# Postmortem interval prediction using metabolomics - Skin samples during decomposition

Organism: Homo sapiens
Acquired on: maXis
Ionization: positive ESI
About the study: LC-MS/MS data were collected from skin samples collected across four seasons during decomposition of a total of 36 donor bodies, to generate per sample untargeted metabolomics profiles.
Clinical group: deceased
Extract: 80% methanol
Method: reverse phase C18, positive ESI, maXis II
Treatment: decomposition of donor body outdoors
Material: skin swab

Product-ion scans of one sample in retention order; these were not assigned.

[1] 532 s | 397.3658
309.314 ... 100%, 310.317 ... 32%, 95.085 ... 14%, 395.372 ... 11%, 169.158 ... 10%, 291.292 ... 9%, 309.258 ... 6%, 292.313 ... 5%, 109.104 ... 4%, 311.312 ... 3%

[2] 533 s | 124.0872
124.086 ... 100%, 123.095 ... 9%, 123.075 ... 5%, 123.647 ... 4%, 124.374 ... 2%

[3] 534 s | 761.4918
365.137 ... 100%, 366.141 ... 21%, 419.352 ... 12%, 420.340 ... 7%, 233.171 ... 7%, 366.100 ... 6%, 283.271 ... 5%, 759.563 ... 4%, 371.196 ... 4%, 419.288 ... 4%, 317.143 ... 3%, 271.253 ... 3%, 291.211 ... 3%, 305.128 ... 3%, 744.707 ... 3%, 101.057 ... 3%, 326.176 ... 3%

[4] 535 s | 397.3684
309.314 ... 100%, 310.318 ... 41%, 183.174 ... 13%, 95.084 ... 11%, 109.104 ... 10%, 291.309 ... 10%, 395.370 ... 9%, 292.304 ... 8%, 395.317 ... 6%, 309.233 ... 5%, 180.186 ... 4%, 97.104 ... 4%, 223.197 ... 4%, 310.260 ... 4%, 182.096 ... 4%, 110.105 ... 4%, 275.279 ... 3%, 242.203 ... 3%, 93.075 ... 3%, 325.283 ... 3%, 184.176 ... 3%, 211.212 ... 3%, 99.074 ... 3%

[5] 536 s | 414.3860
309.315 ... 100%, 291.313 ... 21%, 309.276 ... 20%, 310.312 ... 18%, 221.185 ... 13%, 183.181 ... 11%, 111.118 ... 10%, 97.099 ... 10%, 177.131 ... 9%, 412.352 ... 9%, 211.198 ... 8%, 183.161 ... 8%, 217.162 ... 7%, 412.237 ... 7%, 271.184 ... 6%, 395.417 ... 6%, 265.262 ... 4%, 275.142 ... 4%

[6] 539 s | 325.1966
270.150 ... 100%, 248.241 ... 75%, 289.192 ... 75%, 265.152 ... 68%

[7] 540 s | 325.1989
325.198 ... 100%, 111.121 ... 10%, 323.169 ... 9%, 253.188 ... 8%, 267.129 ... 7%, 306.255 ... 7%, 310.687 ... 6%, 177.103 ... 6%, 85.871 ... 5%

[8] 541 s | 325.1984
323.323 ... 100%, 167.174 ... 80%, 307.235 ... 69%, 95.088 ... 62%, 189.116 ... 61%, 115.112 ... 56%, 215.129 ... 51%, 288.207 ... 48%, 138.978 ... 47%, 272.177 ... 47%, 233.019 ... 46%, 280.232 ... 37%

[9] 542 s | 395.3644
147.117 ... 100%, 145.099 ... 94%, 393.318 ... 90%, 173.129 ... 78%, 149.136 ... 76%, 133.075 ... 73%, 309.292 ... 69%, 378.330 ... 60%, 93.068 ... 59%, 129.068 ... 56%, 309.324 ... 54%, 193.193 ... 53%, 301.289 ... 53%, 379.237 ... 53%, 171.108 ... 51%, 133.103 ... 50%, 255.205 ... 50%, 238.166 ... 49%, 95.072 ... 48%, 291.305 ... 47%, 97.099 ... 46%, 338.100 ... 46%, 255.172 ... 45%, 268.164 ... 45%, 187.144 ... 44%, 191.187 ... 42%, 337.084 ... 41%, 297.247 ... 39%

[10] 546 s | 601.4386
411.360 ... 100%, 317.170 ... 93%, 601.434 ... 89%, 412.365 ... 38%, 318.177 ... 28%, 599.471 ... 19%, 598.474 ... 19%, 197.117 ... 19%, 124.091 ... 18%, 398.353 ... 18%, 599.410 ... 17%, 319.223 ... 17%, 109.096 ... 16%, 243.166 ... 15%, 413.204 ... 15%, 299.161 ... 15%, 412.327 ... 15%, 365.131 ... 14%, 598.416 ... 14%, 413.359 ... 14%, 163.154 ... 13%, 170.121 ... 13%, 105.037 ... 13%, 168.009 ... 13%, 318.126 ... 13%, 213.153 ... 12%, 413.243 ... 12%, 424.395 ... 12%

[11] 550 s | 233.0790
233.079 ... 100%, 136.054 ... 12%

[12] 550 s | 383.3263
383.331 ... 100%, 381.355 ... 17%, 139.148 ... 12%, 258.198 ... 10%, 163.138 ... 9%, 364.244 ... 9%, 247.241 ... 8%, 381.131 ... 7%, 105.078 ... 7%, 244.162 ... 7%, 123.110 ... 7%, 199.137 ... 7%, 177.168 ... 7%, 239.135 ... 7%, 363.211 ... 7%, 326.021 ... 6%, 295.194 ... 6%, 125.123 ... 6%, 191.172 ... 5%, 239.072 ... 3%, 381.715 ... 3%, 230.861 ... 2%, 163.075 ... 2%

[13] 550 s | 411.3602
409.389 ... 100%, 148.055 ... 42%, 130.033 ... 41%, 137.135 ... 38%, 177.133 ... 33%, 375.399 ... 33%, 102.046 ... 33%, 163.105 ... 32%, 223.147 ... 32%, 141.170 ... 27%, 213.155 ... 25%, 323.314 ... 25%, 189.142 ... 24%, 309.263 ... 23%, 315.281 ... 22%

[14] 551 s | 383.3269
247.231 ... 100%, 381.134 ... 78%, 175.118 ... 63%, 111.112 ... 47%, 310.325 ... 46%, 163.140 ... 43%, 191.192 ... 42%, 283.221 ... 42%, 325.285 ... 41%, 381.188 ... 40%, 338.353 ... 38%, 187.154 ... 37%, 247.195 ... 36%, 381.349 ... 32%, 261.254 ... 31%, 189.123 ... 29%, 243.206 ... 29%, 294.314 ... 28%, 242.015 ... 27%, 161.094 ... 17%, 229.157 ... 15%, 339.300 ... 15%

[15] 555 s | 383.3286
383.330 ... 100%, 111.121 ... 12%, 284.033 ... 10%, 159.103 ... 8%, 79.053 ... 8%, 175.160 ... 7%, 381.351 ... 7%, 381.107 ... 6%, 349.380 ... 5%, 292.272 ... 5%, 338.361 ... 5%, 173.096 ... 4%, 157.095 ... 4%, 336.341 ... 4%, 197.222 ... 3%, 271.198 ... 3%, 327.160 ... 3%, 285.241 ... 2%

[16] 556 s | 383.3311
383.331 ... 100%, 97.102 ... 30%, 163.128 ... 17%, 273.226 ... 14%, 110.110 ... 12%, 111.111 ... 12%, 201.133 ... 11%, 173.098 ... 11%, 291.058 ... 10%, 363.336 ... 10%, 341.335 ... 10%, 327.019 ... 9%, 217.202 ... 8%, 340.286 ... 8%, 381.146 ... 8%, 381.263 ... 7%, 229.153 ... 3%

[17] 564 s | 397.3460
395.371 ... 100%, 395.350 ... 84%, 337.118 ... 81%, 125.139 ... 72%, 205.202 ... 53%, 147.080 ... 53%, 161.088 ... 52%, 177.164 ... 48%, 297.255 ... 47%, 147.062 ... 45%, 123.104 ... 44%, 337.008 ... 42%, 271.142 ... 40%, 161.137 ... 39%, 377.233 ... 36%, 107.086 ... 36%, 151.859 ... 36%, 163.138 ... 36%, 266.135 ... 36%, 315.257 ... 36%, 355.325 ... 36%, 231.202 ... 35%, 173.095 ... 34%, 201.151 ... 34%, 289.277 ... 33%, 241.204 ... 32%, 255.204 ... 32%, 247.247 ... 30%

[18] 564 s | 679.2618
365.140 ... 100%, 283.263 ... 50%, 337.096 ... 49%, 677.511 ... 34%, 366.140 ... 34%, 676.607 ... 31%, 338.109 ... 30%, 284.262 ... 21%, 307.235 ... 17%, 677.579 ... 17%, 264.187 ... 15%, 677.599 ... 15%, 677.642 ... 13%, 163.113 ... 12%, 243.148 ... 12%, 642.453 ... 12%, 141.100 ... 12%, 392.244 ... 11%, 607.387 ... 11%, 676.451 ... 11%, 286.280 ... 11%, 133.062 ... 11%, 361.223 ... 11%, 183.136 ... 11%, 677.394 ... 11%, 265.914 ... 10%, 484.367 ... 10%, 640.562 ... 10%

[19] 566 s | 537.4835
537.488 ... 100%, 239.235 ... 14%, 215.112 ... 12%, 282.270 ... 12%, 97.103 ... 12%, 299.267 ... 12%, 263.234 ... 11%, 134.098 ... 10%, 263.255 ... 10%, 157.122 ... 10%, 222.236 ... 10%, 179.149 ... 9%, 290.815 ... 9%, 308.778 ... 9%, 128.110 ... 9%, 176.160 ... 9%, 281.184 ... 8%, 502.465 ... 8%, 531.519 ... 8%, 121.106 ... 8%, 262.266 ... 8%, 246.240 ... 7%, 262.240 ... 7%, 519.478 ... 7%, 191.172 ... 7%, 193.162 ... 7%, 123.083 ... 7%, 245.230 ... 7%

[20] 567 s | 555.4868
281.248 ... 100%, 264.243 ... 57%, 299.265 ... 36%, 537.507 ... 36%, 537.483 ... 36%, 245.218 ... 34%, 299.234 ... 31%, 282.270 ... 29%, 538.475 ... 29%, 330.265 ... 28%, 97.108 ... 25%, 114.085 ... 25%, 211.126 ... 24%, 207.122 ... 23%, 208.182 ... 23%, 312.269 ... 23%, 179.105 ... 23%, 163.113 ... 21%, 297.252 ... 20%, 161.128 ... 20%, 173.108 ... 19%, 141.124 ... 19%, 520.493 ... 19%, 97.057 ... 18%, 167.152 ... 18%, 263.242 ... 18%, 312.201 ... 18%, 178.163 ... 18%

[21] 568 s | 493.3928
382.273 ... 100%, 381.270 ... 72%, 269.092 ... 56%, 324.169 ... 52%, 337.109 ... 50%, 362.341 ... 44%, 476.447 ... 44%, 382.174 ... 39%, 489.779 ... 35%, 269.131 ... 34%, 491.402 ... 33%, 477.348 ... 33%, 490.366 ... 33%, 336.360 ... 27%, 490.428 ... 25%, 385.361 ... 22%, 487.895 ... 22%, 473.298 ... 20%, 281.803 ... 18%, 81.953 ... 14%, 435.304 ... 11%

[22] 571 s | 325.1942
233.006 ... 100%, 261.871 ... 35%

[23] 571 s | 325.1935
289.178 ... 100%, 256.259 ... 87%, 251.192 ... 85%, 261.904 ... 78%, 268.150 ... 75%, 116.972 ... 73%, 165.097 ... 72%, 267.070 ... 65%, 323.178 ... 37%

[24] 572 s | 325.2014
269.103 ... 100%, 289.189 ... 81%, 269.134 ... 70%, 95.045 ... 52%, 259.895 ... 51%, 323.297 ... 38%, 267.160 ... 36%, 270.125 ... 34%, 267.134 ... 31%

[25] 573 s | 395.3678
395.364 ... 100%, 338.075 ... 25%, 173.126 ... 23%, 159.107 ... 22%, 375.386 ... 21%, 133.101 ... 20%, 283.245 ... 20%, 163.150 ... 18%, 393.218 ... 17%, 327.273 ... 17%, 213.165 ... 16%, 285.276 ... 16%, 193.197 ... 16%, 393.165 ... 15%, 271.048 ... 14%, 338.120 ... 14%, 361.186 ... 14%, 334.296 ... 13%, 393.397 ... 13%, 175.152 ... 13%, 211.169 ... 12%, 255.197 ... 11%, 271.154 ... 11%, 333.302 ... 11%, 82.940 ... 11%, 157.095 ... 11%, 337.094 ... 9%, 377.288 ... 9%

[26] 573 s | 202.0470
202.045 ... 100%, 183.053 ... 12%

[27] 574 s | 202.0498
202.051 ... 100%, 183.149 ... 9%, 92.028 ... 4%

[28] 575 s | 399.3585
399.362 ... 100%, 191.143 ... 19%, 177.134 ... 19%, 139.118 ... 18%, 149.091 ... 17%, 163.152 ... 17%, 221.085 ... 15%, 259.193 ... 15%, 229.203 ... 15%, 381.316 ... 15%, 338.334 ... 13%, 397.387 ... 13%, 109.068 ... 13%, 124.087 ... 13%, 329.318 ... 13%, 125.062 ... 12%, 397.343 ... 12%, 179.144 ... 12%, 193.066 ... 11%, 288.972 ... 11%, 382.357 ... 11%, 383.254 ... 11%, 161.131 ... 10%, 162.137 ... 10%, 339.082 ... 9%, 341.002 ... 6%

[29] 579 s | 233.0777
233.077 ... 100%, 190.892 ... 14%, 176.143 ... 12%, 207.097 ... 8%

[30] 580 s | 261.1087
261.107 ... 100%, 227.155 ... 8%

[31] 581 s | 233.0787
233.077 ... 100%, 176.071 ... 11%

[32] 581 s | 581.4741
562.523 ... 100%, 262.259 ... 86%, 563.497 ... 74%, 263.254 ... 53%, 250.258 ... 53%, 233.232 ... 40%, 296.328 ... 35%, 545.517 ... 35%, 262.220 ... 32%, 279.201 ... 32%, 563.529 ... 32%, 288.195 ... 31%, 237.113 ... 31%, 564.519 ... 30%, 337.098 ... 29%, 389.126 ... 28%, 206.169 ... 28%, 101.065 ... 27%, 187.096 ... 27%, 579.593 ... 27%, 281.147 ... 25%, 290.224 ... 25%, 233.202 ... 24%, 267.141 ... 24%, 281.214 ... 24%, 544.516 ... 24%, 562.416 ... 23%, 562.362 ... 22%

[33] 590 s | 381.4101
235.247 ... 100%, 361.211 ... 92%, 167.181 ... 83%, 111.120 ... 81%, 139.103 ... 57%, 97.099 ... 52%, 287.129 ... 39%, 326.241 ... 39%, 338.312 ... 36%, 212.985 ... 31%

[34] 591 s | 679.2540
365.137 ... 100%, 337.107 ... 71%, 337.065 ... 19%, 338.100 ... 17%, 366.147 ... 16%, 365.064 ... 7%, 367.133 ... 5%, 367.161 ... 5%, 339.103 ... 4%, 620.486 ... 4%, 363.082 ... 4%, 296.256 ... 4%, 664.511 ... 3%, 224.127 ... 3%, 255.164 ... 3%

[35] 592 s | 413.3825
413.382 ... 100%, 411.362 ... 26%, 175.150 ... 14%, 97.060 ... 13%, 203.154 ... 13%, 411.300 ... 12%, 185.134 ... 12%, 242.191 ... 12%, 177.129 ... 10%, 219.123 ... 10%, 165.132 ... 10%, 231.169 ... 8%, 179.182 ... 7%, 205.191 ... 6%, 249.221 ... 6%, 393.308 ... 6%, 397.346 ... 4%, 216.162 ... 3%, 395.370 ... 3%, 109.040 ... 3%, 394.292 ... 3%

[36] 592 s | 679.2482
365.134 ... 100%, 337.103 ... 30%, 366.142 ... 14%, 337.049 ... 8%, 338.107 ... 8%, 339.110 ... 4%, 365.001 ... 3%

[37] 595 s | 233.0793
233.078 ... 100%, 231.133 ... 6%, 220.100 ... 5%, 190.090 ... 4%, 184.875 ... 4%

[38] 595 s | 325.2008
325.203 ... 100%, 285.143 ... 11%, 268.123 ... 7%, 158.940 ... 7%, 323.188 ... 6%

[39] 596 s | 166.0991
125.084 ... 100%, 143.980 ... 97%, 124.074 ... 88%, 148.077 ... 59%, 107.059 ... 57%

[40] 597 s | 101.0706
101.070 ... 100%, 100.505 ... 19%
